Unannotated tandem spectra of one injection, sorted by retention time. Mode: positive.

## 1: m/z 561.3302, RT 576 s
ProductMz  Relative
559.379    100
561.325    86
310.312    53
282.278    30
559.514    20
299.307    10
124.088    9
515.322    8
559.067    7
544.352    7
457.288    6
242.098    6
391.226    6
214.010    6

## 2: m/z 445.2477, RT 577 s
ProductMz  Relative
445.243    100
443.333    40
443.296    18
399.238    7
120.088    7
293.129    7
133.085    6
302.842    6
349.274    5
149.025    5
131.090    4
300.138    4
99.104     4
99.864     4

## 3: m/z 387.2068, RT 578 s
ProductMz  Relative
385.254    100
341.196    67
385.287    65
339.347    64
385.200    36
283.154    28
205.197    24
280.036    24
297.077    22
343.995    21
168.076    21
270.054    21
371.223    21
220.869    19

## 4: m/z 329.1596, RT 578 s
ProductMz  Relative
329.157    100
284.813    8
114.095    7
168.144    7
283.145    7
131.049    5

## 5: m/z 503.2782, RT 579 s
ProductMz  Relative
503.284    100
457.275    10
501.377    9
501.482    7
501.342    7
147.117    6
291.834    6
458.283    6
500.521    6
399.230    5
268.307    4
445.212    4
327.211    3
465.199    3

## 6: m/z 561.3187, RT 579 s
ProductMz  Relative
561.323    100
559.380    70
282.280    57
310.312    47
515.322    27
559.516    21
327.332    9
232.092    8
281.294    7
559.304    7
558.364    7
173.083    6
389.190    6
299.306    5

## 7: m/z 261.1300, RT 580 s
ProductMz  Relative
261.127    100
161.096    9
165.085    8
235.095    8
234.183    8
206.084    8
218.070    8
149.103    5
187.104    5
246.053    5

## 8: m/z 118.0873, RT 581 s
ProductMz  Relative
118.086    100
117.072    16
118.219    9
117.961    5

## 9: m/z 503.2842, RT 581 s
ProductMz  Relative
503.283    100
501.349    20
457.276    14
119.088    11
501.388    10
279.296    9
501.145    9
241.029    8
496.783    7
231.162    7
356.962    7
398.092    6
214.029    6
463.378    6

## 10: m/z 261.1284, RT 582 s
ProductMz  Relative
261.130    100
89.047     11
150.016    6
204.119    6
243.119    6
173.992    5
235.086    5

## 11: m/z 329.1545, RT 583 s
ProductMz  Relative
329.156    100
76.999     9
326.134    9
229.247    9
87.076     8
254.100    8
327.251    8
284.153    8
283.164    7
123.002    7
327.161    6
118.951    5
311.322    5
312.318    5

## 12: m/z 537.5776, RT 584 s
ProductMz  Relative
282.279    100
537.576    54
299.308    35
283.279    15
535.331    15
281.297    12
97.098     10
284.297    10
256.276    9
81.068     8
207.030    8
283.235    8
371.174    8
285.016    7

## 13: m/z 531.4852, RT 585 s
ProductMz  Relative
531.489    100
175.149    10
196.975    9
343.243    9
426.656    9
280.895    8
528.455    8
416.335    8
529.367    7
149.068    7
529.229    7
529.448    7
171.114    7
87.041     6

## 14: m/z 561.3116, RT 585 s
ProductMz  Relative
559.385    100
282.281    38
310.310    24
559.519    18
233.181    9
368.139    7
124.091    6
101.103    6
87.047     6
468.326    6
81.030     5
153.069    5
327.354    5
183.058    5

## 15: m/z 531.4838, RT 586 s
ProductMz  Relative
531.489    100
529.326    15
327.265    13
284.293    12
293.249    9
196.094    8
369.378    8
489.780    7
459.276    7
81.030     7
204.127    7
381.795    7
245.060    6
361.274    6

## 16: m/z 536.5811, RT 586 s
ProductMz  Relative
282.280    100
536.579    65
281.296    13
283.280    12
299.305    10
284.294    10
533.497    7
533.343    6
296.331    6
142.052    5
181.109    5
208.886    5
369.092    5
489.786    5

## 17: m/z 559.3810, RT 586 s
ProductMz  Relative
559.381    100
556.363    15
87.045     10
458.281    9
357.193    7
557.380    6
143.014    6
82.942     5
90.893     5
101.057    5
246.184    4
457.277    4
515.318    4
296.990    4

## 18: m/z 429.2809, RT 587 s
ProductMz  Relative
427.305    100
429.283    40
427.267    20
307.210    10
187.058    7
165.093    7
280.159    6
175.072    4
260.977    4
354.342    4
259.013    3
415.205    3

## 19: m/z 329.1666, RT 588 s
ProductMz  Relative
327.202    100
283.156    84
285.175    73
133.088    57
254.164    55
310.311    45
198.125    43
327.145    41
283.278    37
327.386    37
249.224    33

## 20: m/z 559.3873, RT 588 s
ProductMz  Relative
559.384    100
87.046     12
515.318    8
124.077    7
357.776    6
206.143    6
516.331    6
556.414    5
157.119    5
556.296    5
145.084    4
326.288    4
135.089    4
323.950    4

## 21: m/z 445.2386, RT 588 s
ProductMz  Relative
445.241    100
443.332    36
399.247    21
443.299    19
443.266    14
399.203    7
429.080    6
429.115    6
359.034    6
173.044    6
289.300    6
400.264    6
189.131    5
271.850    5

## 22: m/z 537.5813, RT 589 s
ProductMz  Relative
282.280    100
537.582    46
284.296    33
281.294    32
283.277    23
87.043     21
299.308    13
354.376    13
310.304    9
190.904    8
508.967    8
534.833    8
204.981    8
477.219    7

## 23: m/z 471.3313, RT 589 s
ProductMz  Relative
471.332    100
336.994    8
347.190    6
361.915    5
277.045    4
301.202    4
425.323    4
304.063    3
469.201    3
468.256    3

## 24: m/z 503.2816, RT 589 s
ProductMz  Relative
503.282    100
501.328    17
357.156    9
458.278    7
87.050     7
168.080    6
501.187    6
457.271    6
307.197    6
268.304    6
280.277    5
305.249    5
363.336    5
462.946    5

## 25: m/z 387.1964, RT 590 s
ProductMz  Relative
387.197    100
385.259    43
283.153    9
229.138    7
190.903    7
225.231    7
219.064    6
180.873    5
133.088    5
286.096    5
385.124    5
385.207    5
107.089    4
107.047    4

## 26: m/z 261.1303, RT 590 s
ProductMz  Relative
261.130    100
243.150    12
183.077    9
203.180    9
221.000    8
123.964    8
180.079    7
216.088    7
218.170    7
259.283    7
165.070    6
218.885    4

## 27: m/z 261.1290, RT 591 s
ProductMz  Relative
261.130    100
123.115    9
129.079    8
155.105    5
164.112    5
161.091    5
259.248    4

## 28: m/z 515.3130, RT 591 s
ProductMz  Relative
512.507    100
81.034     52
186.122    46
199.079    45
222.076    43
513.261    42
513.348    41
133.104    38
469.267    38
190.894    36
470.295    36
513.190    36
133.076    35
436.315    29

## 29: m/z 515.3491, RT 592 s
ProductMz  Relative
515.354    100
512.503    13
469.303    7
203.115    7
229.219    6
494.111    6
513.528    6
283.262    5
458.352    5
459.147    5
214.892    5
150.930    5
513.812    5
468.368    5

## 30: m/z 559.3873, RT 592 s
ProductMz  Relative
559.380    100
515.326    26
87.044     17
124.092    10
261.171    9
556.440    9
557.380    8
361.231    7
457.290    7
457.900    7
99.113     6
314.984    6
243.183    6
447.137    6

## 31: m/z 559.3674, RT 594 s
ProductMz  Relative
124.087    100
203.133    67
515.327    63
557.437    63
556.378    50
118.973    44
262.182    43
457.282    43
361.239    41
220.955    38
541.739    37
157.121    35
425.915    35
144.079    33

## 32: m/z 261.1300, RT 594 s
ProductMz  Relative
261.131    100
205.047    8
147.080    5
97.041     5

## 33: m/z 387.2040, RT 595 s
ProductMz  Relative
387.200    100
385.255    32
179.006    8
347.150    8
78.003     7
341.205    7
200.974    6
361.340    6
92.055     5
339.358    5
281.110    5
371.231    5
231.101    4
351.203    4

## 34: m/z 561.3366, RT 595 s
ProductMz  Relative
559.380    100
559.521    26
282.279    21
559.472    10
515.312    7
516.327    7
310.314    7
299.314    6
159.074    6
183.107    5
283.300    5
559.312    5
327.336    5
391.199    4

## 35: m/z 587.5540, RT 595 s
ProductMz  Relative
587.552    100
586.045    42
558.020    19
585.360    11
89.062     10
303.052    9
585.446    9
421.324    8
551.015    8
217.030    8
308.053    8
525.536    8
584.426    8
284.272    8

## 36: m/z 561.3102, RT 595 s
ProductMz  Relative
559.379    100
559.518    21
282.286    14
310.310    12
469.317    7
291.250    5
515.316    5
176.148    4
516.316    4
559.704    3
233.178    3
559.290    3
204.128    3
383.752    3

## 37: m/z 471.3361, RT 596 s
ProductMz  Relative
289.139    100
87.042     74
199.998    65
451.330    60
469.293    56
469.329    56

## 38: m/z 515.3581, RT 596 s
ProductMz  Relative
515.353    100
513.329    8
512.495    6
513.454    5
512.364    5
206.146    5
457.865    5
230.134    4
513.247    4
290.830    4
456.251    3
457.221    3
89.060     3
512.568    3

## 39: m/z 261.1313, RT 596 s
ProductMz  Relative
261.130    100
238.850    3

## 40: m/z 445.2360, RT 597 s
ProductMz  Relative
445.241    100
443.299    25
399.226    15
443.333    13
341.014    5
407.364    5
283.168    4
160.054    4
106.079    3
341.191    3
343.154    3
234.170    3
327.215    3
384.211    3

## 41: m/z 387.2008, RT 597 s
ProductMz  Relative
385.257    100
341.188    57
385.291    34
119.086    18
90.975     17
128.106    15
207.212    14
251.011    10
340.249    10
267.245    9
133.078    8
342.193    8
282.161    8

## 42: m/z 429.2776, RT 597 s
ProductMz  Relative
427.304    100
429.277    31
426.326    9
400.826    9
174.913    6
262.977    6
311.146    6
259.106    5
427.184    5
325.322    5
190.964    4
324.966    4
123.115    4
165.085    4

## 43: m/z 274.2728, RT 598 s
ProductMz  Relative
88.075     100
257.171    61
136.979    57
138.054    50
107.956    46
227.115    33

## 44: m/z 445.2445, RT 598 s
ProductMz  Relative
445.242    100
443.333    19
443.258    11
443.292    11
399.225    6
165.090    5
399.259    5
222.119    5
239.168    4
341.017    3
427.071    3
108.093    3
188.084    3
311.214    3

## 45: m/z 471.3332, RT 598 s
ProductMz  Relative
471.328    100
372.212    6
468.545    6
251.064    4
408.244    4
241.193    4
468.266    4
375.713    4
420.143    4
202.038    4
99.038     3
468.379    3
469.290    3

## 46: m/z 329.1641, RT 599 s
ProductMz  Relative
90.980     100
107.085    88
283.183    83
165.991    79
283.150    60
282.275    55
244.104    52
268.965    45
136.110    43
310.315    43
327.218    38

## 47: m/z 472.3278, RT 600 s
ProductMz  Relative
101.073    100
307.107    97
469.340    97
344.974    92
140.902    89
205.037    89
231.088    86
470.378    81
408.776    72
285.279    64
307.140    64
470.252    64
253.146    61
117.069    58

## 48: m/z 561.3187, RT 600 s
ProductMz  Relative
559.379    100
282.279    32
559.516    26
515.324    19
310.312    16
559.447    9
457.286    9
299.316    8
395.230    8
231.184    7
513.371    7
124.082    7
311.195    6
559.109    6

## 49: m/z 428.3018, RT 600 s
ProductMz  Relative
309.180    100
293.054    97
90.976     84
249.186    75
333.073    75
425.440    75
140.977    69
357.197    69
171.119    62

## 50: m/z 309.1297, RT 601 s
ProductMz  Relative
309.130    100
268.300    11
140.915    9
172.111    8
111.112    8
242.935    7
268.265    7
269.283    7
119.085    6
274.141    6

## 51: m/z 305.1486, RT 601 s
ProductMz  Relative
305.153    100
135.070    10
189.114    8
138.903    6
113.059    6
275.085    6

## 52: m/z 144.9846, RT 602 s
ProductMz  Relative
121.966    100
144.982    32
131.957    21
118.066    5

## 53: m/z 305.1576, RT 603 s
ProductMz  Relative
305.159    100
303.142    17
303.184    15
303.105    13
181.114    12
191.109    6
259.055    6

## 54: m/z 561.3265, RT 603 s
ProductMz  Relative
561.322    100
559.382    86
559.513    28
282.281    14
310.309    12
515.324    8
516.320    7
309.335    6
559.313    6
231.098    5
457.270    5
229.938    4
226.112    4
399.219    4

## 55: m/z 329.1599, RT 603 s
ProductMz  Relative
329.159    100
90.976     10
327.204    9
327.376    7
125.131    7
117.090    6
195.027    6
283.153    6
101.060    5
204.970    5
256.133    5
282.817    5
283.190    4
159.969    4

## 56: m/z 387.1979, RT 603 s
ProductMz  Relative
387.200    100
385.260    50
341.193    25
117.062    9
359.198    7
80.947     6
297.006    5
370.103    4
81.069     4
385.201    4
161.093    4
352.160    4
385.338    4
197.159    4

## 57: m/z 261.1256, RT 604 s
ProductMz  Relative
122.059    100
217.047    71
90.975     68

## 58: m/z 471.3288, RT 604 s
ProductMz  Relative
471.329    100
469.361    7
400.043    7
177.022    6
199.054    6
411.765    6
335.220    6
433.094    5
469.299    5
177.110    5
311.143    5
468.252    5
117.052    5
138.060    5

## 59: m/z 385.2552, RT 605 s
ProductMz  Relative
385.261    100
383.275    87
341.196    18
338.341    14
383.183    14
184.164    7
299.131    7
342.197    7
297.180    6
383.015    6
153.167    5

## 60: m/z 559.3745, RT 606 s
ProductMz  Relative
559.382    100
556.399    13
515.320    12
87.043     10
471.042    7
249.139    7
556.365    6
93.063     6
191.177    6
503.277    6
557.415    6
556.437    5
223.941    5
159.008    5

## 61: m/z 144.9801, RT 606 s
ProductMz  Relative
121.966    100
131.961    19
144.979    13
116.967    5
103.950    4

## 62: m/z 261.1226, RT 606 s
ProductMz  Relative
259.121    100
90.975     96
219.093    75
242.183    64

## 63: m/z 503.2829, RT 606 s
ProductMz  Relative
503.281    100
501.336    20
457.258    10
444.180    5
226.942    4
437.201    4
354.233    4
87.054     4
501.109    3
501.220    3
332.021    3
440.190    3
215.145    3
445.412    3

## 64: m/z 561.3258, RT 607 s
ProductMz  Relative
561.323    100
559.380    72
559.518    31
515.322    13
282.280    6
310.314    5
154.992    4
299.309    4
541.410    4
309.327    4
503.285    4
272.168    3
311.294    3
368.328    3

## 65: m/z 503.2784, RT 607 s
ProductMz  Relative
503.283    100
501.381    16
501.335    9
175.033    5
277.139    5
390.249    5
458.279    5
467.809    5
170.022    5
399.231    5
147.942    5
103.110    4
500.194    4
284.233    4

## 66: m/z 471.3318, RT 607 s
ProductMz  Relative
471.328    100
469.249    8
388.171    8
331.012    8
123.114    7
400.996    7
251.101    6
468.536    6
314.300    6
468.191    5
332.965    5
147.076    5
248.175    5
407.420    5

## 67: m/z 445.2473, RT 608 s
ProductMz  Relative
445.241    100
443.330    22
443.298    21
399.233    8
126.052    4
400.195    4
184.901    4
419.192    4
400.255    3
95.083     3
404.140    3
222.849    3
401.247    3
427.208    3

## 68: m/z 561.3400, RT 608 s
ProductMz  Relative
559.380    100
559.517    47
310.310    15
515.318    15
327.344    11
558.497    10
309.343    9
282.273    9
227.049    6
516.007    6
212.179    6
215.145    6
345.248    6
459.279    6

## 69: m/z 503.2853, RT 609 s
ProductMz  Relative
457.272    100
501.340    54
501.377    46
173.135    29
220.058    28
265.174    28
98.986     22
443.326    22
175.004    21
500.490    21
401.195    17

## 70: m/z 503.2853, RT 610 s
ProductMz  Relative
503.282    100
457.277    13
399.222    6
335.742    5
291.308    4
341.179    4
501.350    4
80.949     4
82.946     4
458.282    4
500.356    4
501.230    3
121.026    3
301.179    3

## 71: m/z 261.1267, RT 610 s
ProductMz  Relative
261.129    100
101.977    10
133.100    6
228.026    6
243.102    5
219.084    3

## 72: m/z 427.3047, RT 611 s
ProductMz  Relative
427.303    100
379.303    6
140.068    5
345.233    5
85.027     3
90.973     3
409.246    3
386.966    3
321.916    3
319.300    3
425.265    3
282.981    2
363.019    2

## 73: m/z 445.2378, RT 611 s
ProductMz  Relative
445.242    100
443.339    22
443.303    19
399.235    10
90.982     5
400.236    5
443.013    5
418.123    4
341.203    4
311.185    4
143.100    4
207.208    4
410.414    3
442.731    3

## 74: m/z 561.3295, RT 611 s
ProductMz  Relative
561.325    100
559.380    90
559.518    27
282.277    8
310.323    7
124.087    6
457.257    6
558.449    6
263.003    5
521.060    5
395.162    4
433.014    4
470.309    4
132.828    4

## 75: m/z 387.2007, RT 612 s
ProductMz  Relative
387.196    100
385.255    33
385.288    19
341.196    14
323.012    10
199.067    9
145.164    8
82.942     7
174.978    7
296.977    6
90.978     6
91.051     6
347.156    5
219.050    5

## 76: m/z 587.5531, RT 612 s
ProductMz  Relative
587.545    100
586.041    13
87.049     11
565.877    11
206.142    10
584.899    10
585.460    9
245.928    9
448.992    9
566.350    9
291.235    8
559.865    8
108.960    8
177.133    8

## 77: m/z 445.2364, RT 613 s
ProductMz  Relative
445.242    100
443.333    46
399.241    17
353.232    12
339.177    7
405.997    6
399.157    6
442.288    5
107.965    5
427.184    4

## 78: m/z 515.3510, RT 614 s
ProductMz  Relative
515.353    100
512.500    5
276.323    5
304.971    5
256.265    5
360.942    4
398.296    4
431.363    3
204.063    3
107.963    3
326.874    3
244.783    3
453.160    3
469.306    3

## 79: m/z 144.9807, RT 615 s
ProductMz  Relative
121.966    100
144.982    33
131.960    12
74.966     3

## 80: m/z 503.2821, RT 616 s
ProductMz  Relative
503.287    100
501.306    10
501.356    10
457.273    6
462.979    5
276.123    5
436.965    5
501.005    5
89.058     5
294.052    4
399.228    4
501.417    4
501.198    4
501.171    4

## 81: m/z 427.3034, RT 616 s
ProductMz  Relative
427.299    100
83.083     6
357.159    6
424.156    6
165.090    6
361.046    5
90.968     4
327.202    4
425.359    4
175.053    4
381.993    4
367.151    3
364.150    3

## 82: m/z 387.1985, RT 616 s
ProductMz  Relative
387.198    100
385.262    24
385.293    15
341.194    11
180.908    5
283.134    5
283.162    5
82.944     4
364.749    4
249.039    4
257.128    4
339.337    4
300.144    4
216.924    3

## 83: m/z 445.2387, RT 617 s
ProductMz  Relative
445.240    100
443.339    23
443.294    15
443.237    5
385.428    4
309.238    4
161.080    4
128.947    3
424.991    3
442.737    3
304.983    3
319.030    3
442.391    3
225.050    3

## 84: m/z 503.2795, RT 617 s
ProductMz  Relative
503.280    100
501.374    15
457.275    14
501.338    13
135.118    8
458.265    7
399.230    6
261.895    6
195.006    5
500.355    5
487.210    5
358.264    4
385.207    4
411.265    4

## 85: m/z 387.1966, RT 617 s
ProductMz  Relative
387.202    100
385.259    24
341.190    10
342.177    4
385.460    4
296.367    4
384.278    4
340.174    3
339.349    3
384.991    3
107.068    3
215.125    2
220.959    2
381.405    2

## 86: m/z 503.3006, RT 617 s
ProductMz  Relative
501.345    100
437.193    85
399.230    51
457.280    49
190.905    43
449.257    43
371.223    37
174.955    35
418.988    35
175.146    32
433.008    30
296.901    26
339.042    26
457.212    25

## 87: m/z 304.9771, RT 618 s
ProductMz  Relative
303.145    100
80.947     87
235.046    36
113.058    33
236.991    19

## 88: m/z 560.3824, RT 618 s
ProductMz  Relative
560.387    100
515.326    40
238.256    23
158.967    21
557.385    21
90.974     19
390.975    18
558.309    17
481.783    15
557.507    14
384.788    13
519.546    13
173.079    13
457.281    12

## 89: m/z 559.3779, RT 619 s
ProductMz  Relative
559.380    100
515.327    12
519.259    6
557.363    6
471.313    5
206.117    5
383.213    5
556.522    5
262.149    5
470.313    5
436.992    4
473.281    4
169.047    4
305.187    4

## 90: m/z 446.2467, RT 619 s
ProductMz  Relative
446.245    100
399.232    56
443.335    44
444.337    31
181.046    19
285.129    18
412.136    18
133.083    17
142.940    17
190.161    17
234.185    17
444.305    17
106.962    16
185.912    16

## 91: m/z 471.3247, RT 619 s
ProductMz  Relative
471.331    100
469.265    10
469.377    7
269.027    6
89.056     5
386.966    5
365.146    5
357.223    4
469.304    4
257.252    4
468.538    4
344.932    4
429.034    4
285.820    3

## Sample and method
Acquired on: maXis
Study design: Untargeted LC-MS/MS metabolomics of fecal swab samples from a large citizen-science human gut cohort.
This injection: run type: blank
Title: AmericanGut3K dataset
Keywords: Fecal
